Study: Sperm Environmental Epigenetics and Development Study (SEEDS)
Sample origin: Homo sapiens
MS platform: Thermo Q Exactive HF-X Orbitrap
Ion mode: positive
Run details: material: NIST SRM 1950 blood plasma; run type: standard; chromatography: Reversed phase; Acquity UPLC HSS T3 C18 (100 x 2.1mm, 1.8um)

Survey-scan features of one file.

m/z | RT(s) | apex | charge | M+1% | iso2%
110.0601 | 191 | 2.2e6 | - | - | -
108.0442 | 191 | 2.3e5 | - | - | -
137.0588 | 191 | 1.9e5 | - | - | -
191.9828 | 196 | 1.6e5 | - | - | -
122.0598 | 196 | 1.5e5 | - | - | -
125.0595 | 196 | 1.2e5 | - | - | -
134.1176 | 198 | 9.2e6 | - | - | -
181.9873 | 198 | 3.9e6 | - | - | -
145.0496 | 198 | 2.3e6 | - | - | -
259.9644 | 198 | 3.5e5 | - | - | -
176.1282 | 198 | 3.4e5 | - | - | -
171.0628 | 198 | 2.8e5 | - | - | -
201.0434 | 198 | 1.8e5 | - | - | -
391.2842 | 198 | 1.5e5 | - | - | -
119.0190 | 199 | 1.1e6 | - | - | -
153.9924 | 199 | 8.0e5 | - | - | -
231.9696 | 199 | 3.8e5 | - | - | -
116.9884 | 199 | 2.2e5 | - | - | -
152.9730 | 199 | 1.8e5 | - | - | -
93.0127 | 201 | 2.7e5 | - | - | -
141.0523 | 202 | 9.7e6 | - | - | -
247.1288 | 202 | 4.8e6 | - | - | -
167.0563 | 202 | 2.9e6 | - | - | -
79.0542 | 202 | 1.7e6 | - | - | -
135.9819 | 202 | 6.9e5 | - | - | -
75.0805 | 202 | 3.8e5 | - | - | -
160.0165 | 202 | 1.9e5 | - | - | -
108.0440 | 202 | 1.7e5 | - | - | -
234.1335 | 202 | 1.6e5 | - | - | -
155.0815 | 202 | 1.4e5 | - | - | -
95.0492 | 203 | 8.5e6 | - | - | -
91.0543 | 203 | 7.0e6 | - | - | -
104.0576 | 203 | 6.5e6 | - | - | -
168.0929 | 203 | 5.8e6 | - | - | -
168.0905 | 203 | 5.6e6 | - | - | -
167.0836 | 203 | 4.2e6 | - | - | -
210.0501 | 203 | 4.1e6 | - | - | -
93.0700 | 203 | 3.7e6 | - | - | -
94.0414 | 203 | 2.8e6 | - | - | -
109.0649 | 203 | 2.5e6 | - | - | -
121.0649 | 203 | 2.0e6 | - | - | -
105.0700 | 203 | 1.6e6 | - | - | -
238.0788 | 203 | 5.7e5 | - | - | -
163.0755 | 203 | 5.1e5 | - | - | -
238.0826 | 203 | 3.5e5 | - | - | -
127.0748 | 203 | 2.7e5 | - | - | -
143.0816 | 203 | 2.3e5 | - | - | -
137.0296 | 203 | 2.2e5 | - | - | -
192.1383 | 203 | 2.2e5 | - | - | -
125.0962 | 203 | 2.1e5 | - | - | -
140.1152 | 203 | 2.0e5 | - | - | -
241.0378 | 203 | 2.0e5 | - | - | -
111.0805 | 203 | 2.0e5 | - | - | -
90.0373 | 203 | 1.9e5 | - | - | -
157.0473 | 203 | 1.7e5 | - | - | -
161.0961 | 203 | 1.7e5 | - | - | -
154.1227 | 203 | 1.7e5 | - | - | -
154.0480 | 203 | 1.5e5 | - | - | -
139.0367 | 205 | 8.7e5 | - | - | -
236.9904 | 205 | 5.7e5 | - | - | -
105.9639 | 205 | 1.4e5 | - | - | -
241.9539 | 206 | 9.9e5 | - | - | -
157.0179 | 206 | 6.2e5 | - | - | -
186.0120 | 206 | 1.7e5 | - | - | -
242.9291 | 206 | 1.5e5 | - | - | -
72.0445 | 206 | 1.4e5 | - | - | -
134.1176 | 207 | 9.1e6 | - | - | -
159.0132 | 207 | 6.0e6 | - | - | -
160.0131 | 207 | 4.6e5 | - | - | -
226.9514 | 207 | 2.5e5 | - | - | -
248.9672 | 207 | 1.7e5 | - | - | -
153.9672 | 207 | 1.4e5 | - | - | -
83.0855 | 207 | 1.2e5 | - | - | -
161.0121 | 209 | 2.9e6 | - | - | -
100.0756 | 209 | 1.5e6 | - | - | -
163.9726 | 209 | 1.8e5 | - | - | -
145.9666 | 209 | 1.7e5 | - | - | -
182.9905 | 209 | 1.4e5 | - | - | -
120.9789 | 210 | 4.7e5 | - | - | -
131.0340 | 210 | 1.7e5 | - | - | -
115.0867 | 210 | 1.6e5 | - | - | -
108.0436 | 210 | 1.6e5 | - | - | -
163.9805 | 210 | 1.4e5 | - | - | -
135.9455 | 210 | 1.2e5 | - | - | -
152.0707 | 212 | 1.9e6 | - | - | -
143.0695 | 212 | 3.6e5 | - | - | -
113.0233 | 212 | 2.5e5 | - | - | -
134.9626 | 212 | 1.4e5 | - | - | -
159.1129 | 212 | 1.4e5 | - | - | -
193.0288 | 212 | 1.3e5 | - | - | -
297.0459 | 212 | 1.3e5 | - | - | -
156.0656 | 214 | 1.4e5 | - | - | -
185.0289 | 215 | 1.7e5 | - | - | -
225.0731 | 215 | 1.6e5 | - | - | -
166.9849 | 217 | 3.4e6 | - | - | -
145.0496 | 217 | 2.0e6 | - | - | -
187.0081 | 217 | 1.6e6 | - | - | -
143.0692 | 217 | 1.9e5 | - | - | -
162.0156 | 217 | 1.4e5 | - | - | -
141.0546 | 217 | 1.2e5 | - | - | -
